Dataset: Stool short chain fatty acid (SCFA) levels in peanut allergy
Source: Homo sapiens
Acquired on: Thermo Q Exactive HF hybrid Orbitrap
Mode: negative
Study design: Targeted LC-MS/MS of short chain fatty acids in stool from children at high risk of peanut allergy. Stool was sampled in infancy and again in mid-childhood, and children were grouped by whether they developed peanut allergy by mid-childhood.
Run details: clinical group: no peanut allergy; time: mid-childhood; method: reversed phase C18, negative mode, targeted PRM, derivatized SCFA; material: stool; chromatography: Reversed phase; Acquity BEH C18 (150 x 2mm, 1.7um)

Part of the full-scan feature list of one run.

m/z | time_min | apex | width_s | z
359.853 | 4.41 | 6.9e3 | 4 | -
160.917 | 4.41 | 6.8e3 | 3 | -
240.903 | 4.41 | 6.7e3 | 4 | -
332.847 | 4.41 | 6.2e3 | 5 | -
289.891 | 4.42 | 8.4e3 | 12 | -
315.834 | 4.42 | 6.9e3 | 5 | -
225.846 | 4.42 | 6.2e3 | 4 | -
363.877 | 4.42 | 6.1e3 | 8 | -
194.855 | 4.42 | 1.4e4 | 67 | -
309.121 | 4.42 | 7.4e3 | 2 | -
256.955 | 4.43 | 6.8e3 | 3 | -
159.102 | 4.43 | 6.7e3 | 4 | -
332.933 | 4.43 | 6.1e3 | 3 | -
159.965 | 4.43 | 6.0e3 | 2 | -
265.951 | 4.43 | 7.8e3 | 18 | -
266.855 | 4.43 | 7.7e3 | 5 | -
253.879 | 4.43 | 7.4e3 | 19 | -
261.814 | 4.43 | 6.2e3 | 3 | -
259.883 | 4.44 | 9.6e3 | 59 | -
239.887 | 4.44 | 8.4e3 | 48 | -
188.907 | 4.44 | 7.0e3 | 10 | -
240.871 | 4.44 | 5.4e3 | 2 | -
207.984 | 4.44 | 1.4e4 | 3 | -
191.019 | 4.44 | 1.2e4 | 27 | -
216.919 | 4.44 | 9.2e3 | 4 | -
174.997 | 4.44 | 8.6e3 | 23 | -
287.913 | 4.44 | 8.5e3 | 43 | -
162.933 | 4.44 | 7.0e3 | 3 | -
222.916 | 4.44 | 6.9e3 | 9 | -
222.911 | 4.44 | 6.7e3 | 9 | -
205.892 | 4.44 | 6.6e3 | 1 | -
182.057 | 4.44 | 6.2e3 | 7 | -
169.050 | 4.44 | 5.8e3 | 2 | -
226.898 | 4.44 | 1.2e4 | 60 | -
150.916 | 4.44 | 5.4e3 | 2 | -
283.930 | 4.45 | 8.8e3 | 45 | -
285.001 | 4.45 | 6.7e3 | 2 | -
237.925 | 4.45 | 1.3e4 | 67 | -
194.927 | 4.45 | 1.2e4 | 26 | -
358.820 | 4.45 | 1.1e4 | 48 | -
210.940 | 4.45 | 7.6e3 | 2 | -
210.834 | 4.45 | 7.6e3 | 8 | -
174.828 | 4.45 | 7.1e3 | 2 | -
156.987 | 4.46 | 9.5e3 | 21 | -
332.933 | 4.46 | 8.0e3 | 8 | -
358.811 | 4.46 | 6.7e3 | 1 | -
416.848 | 4.46 | 6.6e3 | 10 | -
205.788 | 4.46 | 6.3e3 | 1 | -
307.917 | 4.46 | 5.8e3 | 3 | -
184.918 | 4.46 | 1.2e4 | 14 | -
237.908 | 4.46 | 8.3e3 | 27 | -
277.937 | 4.46 | 8.0e3 | 35 | -
211.992 | 4.46 | 6.2e3 | 7 | -
159.886 | 4.46 | 6.2e3 | 4 | -
243.878 | 4.46 | 5.9e3 | 3 | -
185.082 | 4.47 | 7.4e3 | 5 | -
219.931 | 4.47 | 1.2e4 | 60 | -
433.872 | 4.47 | 1.1e4 | 58 | -
363.870 | 4.47 | 7.5e3 | 3 | -
278.854 | 4.47 | 6.8e3 | 2 | -
333.899 | 4.48 | 9.8e3 | 33 | -
261.880 | 4.48 | 9.1e3 | 8 | -
353.857 | 4.48 | 7.6e3 | 3 | -
216.909 | 4.48 | 6.8e3 | 5 | -
188.951 | 4.48 | 6.0e3 | 4 | -
205.892 | 4.48 | 6.0e3 | 2 | -
269.982 | 4.48 | 5.5e3 | 5 | -
346.803 | 4.48 | 5.9e3 | 2 | -
207.984 | 4.48 | 1.4e4 | 3 | -
227.913 | 4.48 | 7.5e3 | 8 | -
169.907 | 4.48 | 7.4e3 | 3 | -
153.030 | 4.48 | 6.3e3 | 2 | -
206.939 | 4.48 | 5.5e3 | 2 | -
429.860 | 4.48 | 5.3e3 | 3 | -
161.935 | 4.49 | 7.5e3 | 12 | -
179.035 | 4.49 | 6.3e3 | 3 | -
218.947 | 4.49 | 6.2e3 | 5 | -
196.852 | 4.49 | 6.2e3 | 3 | -
209.929 | 4.49 | 6.1e3 | 8 | -
375.844 | 4.49 | 5.9e3 | 7 | -
355.894 | 4.49 | 5.8e3 | 6 | -
235.990 | 4.49 | 2.5e4 | 3 | -
199.936 | 4.49 | 9.3e3 | 10 | -
315.834 | 4.49 | 6.2e3 | 8 | -
210.940 | 4.49 | 5.7e3 | 3 | -
152.978 | 4.50 | 9.5e3 | 59 | -
175.941 | 4.50 | 8.9e3 | 31 | -
261.814 | 4.50 | 5.4e3 | 2 | -
222.984 | 4.50 | 8.3e3 | 8 | -
222.899 | 4.50 | 6.9e3 | 4 | -
203.879 | 4.50 | 6.2e3 | 4 | -
187.097 | 4.50 | 5.9e3 | 5 | -
159.102 | 4.50 | 5.6e3 | 7 | -
161.925 | 4.51 | 7.8e3 | 3 | -
177.940 | 4.51 | 6.7e3 | 3 | -
287.089 | 4.51 | 6.6e3 | 3 | -
342.844 | 4.51 | 6.2e3 | 4 | -
273.885 | 4.51 | 5.6e3 | 5 | -
289.024 | 4.51 | 1.7e4 | 4 | -
266.851 | 4.51 | 5.9e3 | 4 | -
225.008 | 4.52 | 9.0e3 | 3 | -
195.927 | 4.52 | 8.8e3 | 3 | -
278.854 | 4.52 | 7.0e3 | 9 | -
332.847 | 4.52 | 5.9e3 | 5 | -
240.871 | 4.52 | 7.1e3 | 2 | -
200.890 | 4.52 | 6.8e3 | 8 | -
272.925 | 4.52 | 6.6e3 | 4 | -
327.860 | 4.52 | 6.6e3 | 6 | -
174.929 | 4.52 | 6.2e3 | 4 | -
311.875 | 4.52 | 5.9e3 | 6 | -
205.787 | 4.52 | 5.5e3 | 2 | -
172.831 | 4.52 | 7.8e3 | 16 | -
182.057 | 4.52 | 6.8e3 | 8 | -
387.835 | 4.52 | 6.5e3 | 2 | -
301.805 | 4.52 | 6.1e3 | 4 | -
439.889 | 4.53 | 1.5e4 | 168 | -
222.911 | 4.53 | 7.1e3 | 1 | -
233.911 | 4.53 | 6.9e3 | 4 | -
211.992 | 4.53 | 6.5e3 | 3 | -
174.828 | 4.53 | 8.1e3 | 5 | -
252.884 | 4.54 | 9.5e3 | 13 | -
369.906 | 4.54 | 6.9e3 | 3 | -
366.870 | 4.54 | 6.7e3 | 9 | -
344.980 | 4.54 | 1.3e4 | 3 | -
308.998 | 4.54 | 1.0e4 | 2 | -
273.017 | 4.54 | 6.8e3 | 6 | -
172.957 | 4.54 | 6.5e3 | 3 | -
160.916 | 4.54 | 5.6e3 | 2 | -
256.955 | 4.54 | 5.4e3 | 1 | -
207.984 | 4.55 | 1.3e4 | 4 | -
299.828 | 4.55 | 7.2e3 | 6 | -
320.101 | 4.55 | 6.2e3 | 6 | -
293.062 | 4.55 | 1.5e4 | 3 | -
168.002 | 4.55 | 8.8e3 | 60 | -
222.984 | 4.55 | 8.5e3 | 18 | -
344.822 | 4.56 | 8.6e3 | 22 | -
261.880 | 4.56 | 7.7e3 | 25 | -
211.914 | 4.56 | 5.8e3 | 3 | -
156.987 | 4.56 | 7.4e3 | 2 | -
216.909 | 4.56 | 7.0e3 | 3 | -
198.895 | 4.56 | 6.7e3 | 6 | -
169.907 | 4.56 | 6.6e3 | 6 | -
227.901 | 4.56 | 6.3e3 | 10 | -
218.947 | 4.56 | 5.8e3 | 3 | -
288.937 | 4.57 | 8.4e3 | 10 | -
438.230 | 4.57 | 8.3e3 | 3 | -
363.870 | 4.57 | 7.3e3 | 5 | -
163.039 | 4.57 | 6.9e3 | 4 | -
185.081 | 4.57 | 6.8e3 | 2 | -
174.828 | 4.58 | 7.9e3 | 3 | -
240.903 | 4.58 | 6.3e3 | 8 | -
358.811 | 4.58 | 5.9e3 | 2 | -
185.878 | 4.58 | 5.8e3 | 4 | -
171.027 | 4.58 | 1.0e4 | 40 | -
216.919 | 4.58 | 8.6e3 | 39 | -
194.906 | 4.58 | 7.5e3 | 16 | -
200.933 | 4.58 | 6.6e3 | 3 | -
207.784 | 4.58 | 5.9e3 | 2 | -
292.909 | 4.59 | 1.2e4 | 36 | -
255.882 | 4.59 | 7.2e3 | 3 | -
374.907 | 4.59 | 7.0e3 | 2 | -
188.951 | 4.59 | 6.1e3 | 9 | -
261.920 | 4.59 | 5.5e3 | 4 | -
353.857 | 4.59 | 9.0e3 | 9 | -
210.834 | 4.59 | 6.7e3 | 6 | -
197.076 | 4.59 | 6.4e3 | 6 | -
263.104 | 4.59 | 6.1e3 | 3 | -
273.017 | 4.59 | 6.1e3 | 3 | -
308.998 | 4.59 | 5.7e3 | 2 | -
205.892 | 4.60 | 7.1e3 | 5 | -
160.916 | 4.60 | 6.0e3 | 6 | -
345.865 | 4.60 | 9.0e3 | 17 | -
173.996 | 4.60 | 5.5e3 | 2 | -
470.253 | 4.60 | 2.5e4 | 3 | -
207.984 | 4.60 | 1.4e4 | 3 | -
176.952 | 4.60 | 8.7e3 | 94 | -
276.922 | 4.60 | 7.0e3 | 3 | -
236.999 | 4.60 | 5.9e3 | 2 | -
247.885 | 4.60 | 5.8e3 | 2 | -
157.086 | 4.60 | 5.3e3 | 2 | -
207.890 | 4.61 | 5.5e3 | 5 | -
181.947 | 4.61 | 7.1e3 | 1 | -
159.886 | 4.61 | 6.4e3 | 5 | -
299.842 | 4.61 | 6.3e3 | 4 | -
369.906 | 4.61 | 6.1e3 | 1 | -
319.888 | 4.61 | 6.0e3 | 3 | -
228.903 | 4.62 | 7.1e3 | 5 | -
154.014 | 4.62 | 6.1e3 | 8 | -
182.977 | 4.62 | 5.9e3 | 4 | -
184.918 | 4.63 | 1.2e4 | 7 | -
185.027 | 4.63 | 1.0e4 | 6 | -
169.050 | 4.63 | 6.4e3 | 6 | -
207.784 | 4.63 | 6.2e3 | 2 | -
377.858 | 4.63 | 5.6e3 | 3 | -
220.950 | 4.63 | 5.4e3 | 2 | -
217.902 | 4.63 | 7.6e3 | 25 | -
264.890 | 4.63 | 6.8e3 | 7 | -
191.107 | 4.63 | 6.4e3 | 13 | -
205.787 | 4.63 | 6.3e3 | 5 | -
177.129 | 4.63 | 9.6e3 | 2 | -
199.936 | 4.63 | 8.3e3 | 7 | -
181.931 | 4.63 | 7.4e3 | 3 | -
174.828 | 4.64 | 6.6e3 | 4 | -
255.026 | 4.64 | 5.7e3 | 7 | -
222.899 | 4.64 | 5.6e3 | 2 | -
369.862 | 4.64 | 5.5e3 | 2 | -
359.853 | 4.65 | 7.3e3 | 14 | -
205.892 | 4.65 | 6.5e3 | 9 | -
235.991 | 4.65 | 2.5e4 | 3 | -
223.918 | 4.65 | 8.5e3 | 29 | -
194.933 | 4.65 | 7.8e3 | 6 | -
200.890 | 4.65 | 7.0e3 | 9 | -
207.984 | 4.66 | 1.2e4 | 5 | -
174.997 | 4.66 | 7.6e3 | 5 | -
255.882 | 4.66 | 7.3e3 | 4 | -
184.025 | 4.66 | 5.5e3 | 3 | -
225.062 | 4.66 | 5.4e3 | 3 | -
191.931 | 4.66 | 9.6e3 | 9 | -
261.814 | 4.66 | 6.5e3 | 3 | -
211.992 | 4.67 | 6.9e3 | 2 | -
203.879 | 4.67 | 6.4e3 | 6 | -
174.929 | 4.67 | 6.3e3 | 4 | -
269.982 | 4.67 | 5.3e3 | 8 | -
305.918 | 4.67 | 1.1e4 | 66 | -
202.929 | 4.67 | 9.1e3 | 69 | -
273.017 | 4.67 | 5.4e3 | 3 | -
174.828 | 4.67 | 7.1e3 | 2 | -
247.963 | 4.67 | 7.1e3 | 6 | -
190.921 | 4.67 | 6.1e3 | 2 | -
151.012 | 4.68 | 5.3e3 | 3 | -
182.057 | 4.68 | 6.7e3 | 1 | -
227.901 | 4.68 | 6.7e3 | 7 | -
273.885 | 4.68 | 6.0e3 | 2 | -
195.927 | 4.69 | 6.9e3 | 6 | -
285.001 | 4.69 | 6.9e3 | 8 | -
222.911 | 4.69 | 6.3e3 | 1 | -
198.895 | 4.69 | 6.1e3 | 3 | -
159.102 | 4.69 | 5.8e3 | 2 | -
228.994 | 4.69 | 5.7e3 | 3 | -
235.990 | 4.69 | 2.4e4 | 2 | -
332.933 | 4.69 | 8.2e3 | 30 | -
377.858 | 4.69 | 5.9e3 | 4 | -
207.890 | 4.70 | 6.4e3 | 4 | -
416.847 | 4.70 | 6.1e3 | 2 | -
210.834 | 4.70 | 5.8e3 | 2 | -
160.915 | 4.70 | 6.1e3 | 7 | -
184.025 | 4.70 | 5.7e3 | 5 | -
298.941 | 4.70 | 5.9e3 | 5 | -
223.902 | 4.71 | 2.5e4 | 12 | -
174.828 | 4.71 | 9.0e3 | 6 | -
196.853 | 4.71 | 7.6e3 | 2 | -
207.784 | 4.71 | 5.7e3 | 5 | -
276.922 | 4.71 | 5.4e3 | 3 | -
445.008 | 4.71 | 2.4e4 | 4 | -
432.982 | 4.71 | 1.3e4 | 4 | -
259.934 | 4.71 | 8.2e3 | 59 | -
247.885 | 4.71 | 6.3e3 | 3 | -
308.917 | 4.71 | 6.2e3 | 9 | -
205.787 | 4.71 | 6.0e3 | 5 | -
342.844 | 4.71 | 5.6e3 | 2 | -
242.875 | 4.72 | 1.1e4 | 32 | -
430.985 | 4.72 | 9.2e3 | 3 | -
163.039 | 4.72 | 6.7e3 | 6 | -
395.008 | 4.72 | 6.3e3 | 2 | -
172.957 | 4.72 | 5.9e3 | 3 | -
299.828 | 4.72 | 7.0e3 | 15 | -
157.086 | 4.72 | 6.8e3 | 2 | -
185.006 | 4.73 | 8.1e3 | 19 | -
308.999 | 4.73 | 7.3e3 | 3 | -
182.057 | 4.73 | 6.5e3 | 3 | -
202.918 | 4.73 | 6.0e3 | 5 | -
254.098 | 4.73 | 1.7e4 | 5 | -
251.079 | 4.73 | 1.2e4 | 4 | -
156.987 | 4.73 | 8.4e3 | 16 | -
200.919 | 4.73 | 8.3e3 | 36 | -
233.911 | 4.73 | 7.6e3 | 9 | -
157.931 | 4.73 | 7.4e3 | 28 | -
207.890 | 4.73 | 6.1e3 | 6 | -
196.072 | 4.75 | 7.1e3 | 12 | -
188.907 | 4.75 | 6.3e3 | 7 | -
182.988 | 4.75 | 6.3e3 | 10 | -
222.899 | 4.75 | 6.0e3 | 2 | -
427.148 | 4.76 | 1.2e4 | 3 | -
207.879 | 4.76 | 8.3e3 | 1 | -
291.008 | 4.76 | 6.2e3 | 3 | -
452.924 | 4.76 | 5.5e3 | 4 | -
252.996 | 4.76 | 5.4e3 | 2 | -
344.980 | 4.76 | 8.3e3 | 5 | -
446.907 | 4.76 | 5.9e3 | 7 | -
397.827 | 4.76 | 5.9e3 | 3 | -
188.951 | 4.76 | 5.8e3 | 2 | -
235.990 | 4.77 | 2.4e4 | 5 | -
210.834 | 4.77 | 6.5e3 | 7 | -
276.923 | 4.77 | 6.0e3 | 2 | -
225.846 | 4.77 | 5.6e3 | 4 | -
233.123 | 4.77 | 5.4e3 | 2 | -
207.984 | 4.77 | 1.1e4 | 5 | -
174.997 | 4.77 | 7.4e3 | 4 | -
297.846 | 4.77 | 5.4e3 | 3 | -
166.894 | 4.77 | 7.2e3 | 13 | -
228.903 | 4.77 | 7.1e3 | 8 | -
353.857 | 4.77 | 6.1e3 | 12 | -
283.955 | 4.78 | 8.0e3 | 57 | -
236.999 | 4.78 | 6.9e3 | 3 | -
185.081 | 4.78 | 6.8e3 | 11 | -
363.870 | 4.78 | 6.8e3 | 14 | -
169.050 | 4.78 | 6.7e3 | 4 | -
174.929 | 4.78 | 6.8e3 | 6 | -
151.012 | 4.78 | 6.1e3 | 4 | -
344.822 | 4.79 | 7.0e3 | 6 | -
161.935 | 4.79 | 6.5e3 | 8 | -
289.891 | 4.79 | 6.1e3 | 7 | -
235.861 | 4.79 | 2.5e4 | 3 | -
191.019 | 4.79 | 1.1e4 | 7 | -
191.107 | 4.79 | 7.3e3 | 5 | -
216.909 | 4.79 | 7.2e3 | 2 | -
253.879 | 4.79 | 6.3e3 | 9 | -
205.787 | 4.79 | 6.3e3 | 4 | -
207.783 | 4.79 | 6.0e3 | 2 | -
173.996 | 4.79 | 5.5e3 | 3 | -
218.869 | 4.80 | 7.2e3 | 12 | -
235.004 | 4.80 | 6.4e3 | 6 | -
276.880 | 4.80 | 5.9e3 | 4 | -
374.907 | 4.80 | 6.9e3 | 10 | -
157.086 | 4.80 | 6.9e3 | 2 | -
182.057 | 4.80 | 6.2e3 | 9 | -
168.980 | 4.81 | 5.4e3 | 4 | -
287.089 | 4.81 | 8.0e3 | 3 | -
254.990 | 4.81 | 5.8e3 | 2 | -
235.990 | 4.81 | 2.2e4 | 3 | -
207.984 | 4.81 | 1.0e4 | 3 | -
227.913 | 4.81 | 8.5e3 | 17 | -
252.884 | 4.81 | 6.6e3 | 6 | -
225.062 | 4.81 | 6.1e3 | 5 | -
355.856 | 4.81 | 6.1e3 | 4 | -
397.826 | 4.81 | 6.0e3 | 4 | -
172.957 | 4.81 | 5.8e3 | 12 | -
205.892 | 4.81 | 5.4e3 | 4 | -
224.068 | 4.82 | 1.8e4 | 4 | -
175.887 | 4.82 | 9.3e3 | 9 | -
191.931 | 4.82 | 8.6e3 | 17 | -
174.997 | 4.82 | 7.3e3 | 6 | -
264.890 | 4.82 | 6.2e3 | 18 | -
268.058 | 4.82 | 2.2e4 | 3 | -
266.851 | 4.83 | 8.2e3 | 20 | -
228.994 | 4.83 | 7.3e3 | 10 | -
276.922 | 4.83 | 6.3e3 | 2 | -
285.001 | 4.83 | 6.2e3 | 7 | -
268.869 | 4.83 | 5.8e3 | 2 | -
255.026 | 4.83 | 5.4e3 | 2 | -
272.925 | 4.83 | 6.3e3 | 8 | -
267.953 | 4.84 | 8.0e3 | 14 | -
446.907 | 4.84 | 6.3e3 | 8 | -
194.933 | 4.84 | 5.8e3 | 6 | -
240.903 | 4.84 | 5.5e3 | 4 | -
207.783 | 4.84 | 5.4e3 | 1 | -
255.951 | 4.84 | 6.1e3 | 4 | -
344.822 | 4.84 | 5.6e3 | 4 | -
359.853 | 4.84 | 8.7e3 | 14 | -
200.933 | 4.84 | 8.1e3 | 26 | -
195.927 | 4.84 | 7.3e3 | 12 | -
334.881 | 4.84 | 7.2e3 | 7 | -
175.941 | 4.84 | 7.2e3 | 5 | -
163.039 | 4.84 | 5.6e3 | 2 | -
248.887 | 4.85 | 6.5e3 | 12 | -
316.849 | 4.85 | 6.1e3 | 2 | -
429.860 | 4.85 | 6.6e3 | 4 | -
191.107 | 4.85 | 6.5e3 | 6 | -
187.097 | 4.85 | 5.6e3 | 9 | -
315.111 | 4.86 | 1.2e4 | 3 | -
262.893 | 4.86 | 8.8e3 | 66 | -
251.115 | 4.86 | 6.8e3 | 2 | -
174.828 | 4.86 | 6.0e3 | 3 | -
273.885 | 4.86 | 5.5e3 | 8 | -
237.908 | 4.86 | 5.5e3 | 4 | -
235.991 | 4.86 | 2.3e4 | 3 | -
207.984 | 4.86 | 1.1e4 | 3 | -
173.996 | 4.87 | 6.0e3 | 3 | -
210.834 | 4.87 | 6.0e3 | 11 | -
196.853 | 4.87 | 5.8e3 | 2 | -
159.102 | 4.87 | 5.4e3 | 6 | -
181.838 | 4.87 | 8.0e3 | 23 | -
345.865 | 4.87 | 7.2e3 | 22 | -
317.831 | 4.87 | 6.7e3 | 8 | -
355.894 | 4.87 | 6.0e3 | 6 | -
308.999 | 4.87 | 5.7e3 | 4 | -
228.903 | 4.88 | 8.1e3 | 4 | -
174.828 | 4.88 | 7.3e3 | 5 | -
191.929 | 4.88 | 7.1e3 | 16 | -
231.863 | 4.88 | 6.0e3 | 4 | -
252.997 | 4.88 | 6.0e3 | 6 | -
174.929 | 4.88 | 6.0e3 | 5 | -
166.894 | 4.88 | 7.8e3 | 15 | -
181.947 | 4.88 | 5.9e3 | 17 | -
205.787 | 4.89 | 5.4e3 | 4 | -
255.026 | 4.89 | 6.7e3 | 7 | -
359.872 | 4.90 | 7.7e3 | 27 | -
247.885 | 4.90 | 6.2e3 | 3 | -
366.870 | 4.90 | 5.9e3 | 4 | -
429.860 | 4.90 | 5.8e3 | 2 | -
